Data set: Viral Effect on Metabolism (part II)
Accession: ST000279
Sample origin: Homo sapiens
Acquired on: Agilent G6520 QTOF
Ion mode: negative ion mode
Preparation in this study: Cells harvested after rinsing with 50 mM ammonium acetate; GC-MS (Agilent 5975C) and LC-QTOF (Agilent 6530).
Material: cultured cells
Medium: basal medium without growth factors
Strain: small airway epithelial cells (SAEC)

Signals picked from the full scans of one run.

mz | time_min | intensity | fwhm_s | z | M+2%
344.999 | 29.91 | 2.9e3 | 74 | - | -
132.998 | 30.15 | 3.0e3 | 39 | - | -
263.043 | 30.21 | 2.9e3 | 85 | - | -
221.030 | 30.33 | 2.5e3 | 16 | - | -
180.994 | 30.73 | 3.1e3 | 274 | - | -
263.042 | 31.01 | 2.7e3 | 37 | - | -
221.031 | 31.30 | 2.9e3 | 60 | - | -
221.029 | 31.53 | 2.7e3 | 17 | - | -
230.991 | 31.68 | 3.6e3 | 45 | - | -
235.044 | 31.70 | 2.5e3 | 44 | - | -
221.030 | 31.80 | 2.7e3 | 26 | - | -
263.044 | 31.85 | 3.2e3 | 65 | - | -
352.037 | 31.85 | 2.5e3 | 250 | - | -
307.012 | 32.00 | 2.6e3 | 152 | - | -
221.033 | 32.01 | 2.6e3 | 21 | - | -
291.105 | 32.13 | 2.5e3 | 9 | - | -
249.026 | 32.30 | 8.6e3 | 240 | - | -
221.030 | 32.33 | 2.7e3 | 7 | - | -
1040.039 | 32.41 | 2.0e4 | 4 | 1 | 6
1176.235 | 32.41 | 1.4e4 | 4 | 1 | -
983.994 | 32.41 | 1.3e4 | 4 | 1 | -
955.972 | 32.41 | 1.2e4 | 4 | 1 | 31
1034.989 | 32.41 | 4.1e3 | 7 | - | -
325.184 | 32.41 | 3.3e3 | 113 | - | -
311.169 | 32.41 | 3.2e3 | 185 | 1 | -
262.075 | 32.51 | 2.6e3 | 149 | - | -
221.033 | 32.51 | 2.6e3 | 12 | - | -
291.105 | 32.58 | 2.4e3 | 20 | - | -
291.101 | 32.76 | 2.8e3 | 37 | - | -
280.985 | 32.78 | 2.8e3 | 51 | - | -
291.103 | 32.93 | 3.0e3 | 37 | - | -
416.267 | 33.06 | 2.6e3 | 94 | - | -
330.987 | 33.23 | 3.1e3 | 100 | - | -
221.034 | 33.30 | 2.5e3 | 15 | - | -
291.102 | 33.73 | 2.6e3 | 74 | - | -
230.991 | 34.28 | 3.6e3 | 138 | - | -
263.043 | 34.31 | 3.2e3 | 154 | - | -
263.046 | 34.71 | 2.7e3 | 8 | - | -
